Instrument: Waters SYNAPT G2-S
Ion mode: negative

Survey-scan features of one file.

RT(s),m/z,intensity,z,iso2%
344,293.098,3.8e3,-,-
344,383.165,2.4e3,-,-
344,248.958,2.3e3,-,-
344,365.156,2.3e3,-,-
344,257.148,2.2e3,-,-
344,339.033,1.9e3,-,-
344,340.183,1.8e3,-,-
344,248.091,1.8e3,-,-
348,311.146,4.7e3,-,-
348,333.094,4.3e3,-,-
348,243.064,3.0e3,-,-
348,391.263,2.5e3,-,-
348,287.089,1.4e3,-,-
348,316.944,1.3e3,-,-
348,549.126,1.3e3,-,-
348,536.152,1.0e3,-,-
348,397.163,8.8e2,-,-
348,180.972,8.8e2,-,-
352,319.061,5.8e3,-,-
352,381.095,4.3e3,-,-
352,317.099,3.9e3,-,-
352,533.270,3.6e3,-,-
352,315.178,3.3e3,-,-
352,531.270,3.2e3,-,-
352,559.173,2.2e3,-,-
352,528.185,1.1e3,-,-
352,335.110,8.0e2,-,-
356,405.152,5.8e3,1,-
356,528.254,4.4e3,-,-
356,179.032,3.7e3,-,-
356,501.131,2.8e3,-,-
356,375.207,2.8e3,-,-
356,585.183,2.4e3,-,-
356,363.233,2.3e3,-,-
356,427.134,2.2e3,-,-
356,533.132,2.1e3,-,-
356,373.125,2.0e3,-,-
356,541.198,1.8e3,-,-
356,463.154,1.7e3,-,-
356,411.151,1.5e3,-,-
